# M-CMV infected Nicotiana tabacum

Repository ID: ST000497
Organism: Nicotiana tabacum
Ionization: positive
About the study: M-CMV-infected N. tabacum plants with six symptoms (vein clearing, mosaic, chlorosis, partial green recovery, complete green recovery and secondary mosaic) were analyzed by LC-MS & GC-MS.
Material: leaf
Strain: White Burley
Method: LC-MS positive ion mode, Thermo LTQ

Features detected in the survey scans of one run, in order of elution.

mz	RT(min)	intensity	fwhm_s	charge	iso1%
825.8	6.10	6.4e4	5	-	-
826.9	6.11	1.6e5	3	-	-
810.4	6.11	1.5e6	2	-	-
808.1	6.11	8.7e5	3	-	-
412.1	6.11	8.1e5	3	1	24
809.8	6.11	2.7e5	4	-	-
409.7	6.11	1.6e5	4	-	-
805.1	6.12	1.3e7	3	-	-
395.3	6.12	1.1e7	2	1	28
811.2	6.12	8.8e6	2	1	44
411.8	6.12	1.5e6	3	1	13
417.5	6.12	8.0e5	3	1	27
801.8	6.12	1.8e5	6	-	-
802.8	6.12	1.6e5	3	-	-
827.8	6.12	1.5e5	2	1	39
409.2	6.12	1.3e5	4	-	-
825.3	6.12	7.1e4	1	-	-
408.5	6.13	6.8e4	3	-	-
610.3	6.15	3.6e5	3	1	51
613.7	6.15	1.2e5	3	1	46
608.4	6.16	1.1e6	4	1	39
96.0	6.17	3.0e5	6	-	-
906.2	6.17	8.5e4	13	1	79
967.9	6.18	1.4e5	4	1	51
962.5	6.18	8.0e4	4	1	47
904.7	6.18	8.0e4	15	-	-
803.8	6.20	7.4e4	5	-	-
634.5	6.21	3.5e5	4	1	41
798.4	6.21	9.5e4	5	1	52
903.9	6.21	8.7e4	15	-	-
902.8	6.21	6.5e4	8	-	-
700.5	6.21	4.1e5	9	1	51
160.9	6.21	1.9e5	15	-	-
95.5	6.22	9.3e4	3	-	-
850.8	6.22	7.3e4	9	1	72
931.8	6.23	1.4e5	2	1	65
926.3	6.23	1.2e5	2	1	62
699.9	6.24	1.4e5	9	-	-
198.8	6.25	1.4e5	17	-	-
642.3	6.27	7.3e4	5	1	52
871.8	6.27	2.5e5	5	1	70
186.8	6.28	1.8e5	4	-	-
638.5	6.28	1.3e5	4	1	43
880.1	6.30	1.3e5	6	-	-
93.0	6.32	1.0e5	14	-	-
96.7	6.38	2.9e6	16	1	4
96.1	6.39	8.8e5	6	-	-
195.8	6.40	3.5e5	19	1	17
105.8	6.40	8.2e4	20	-	-
198.0	6.44	9.9e4	26	-	-
180.1	6.44	9.5e4	29	-	-
96.1	6.48	5.6e5	10	-	-
95.7	6.53	2.1e5	4	-	-
195.2	6.53	8.8e4	6	-	-
304.1	6.59	9.4e4	38	-	-
84.0	6.61	2.2e5	20	-	-
115.9	6.61	1.7e5	17	-	-
209.9	6.64	7.1e4	22	-	-
103.0	6.93	1.0e5	11	-	-
89.0	6.94	1.8e5	11	-	-
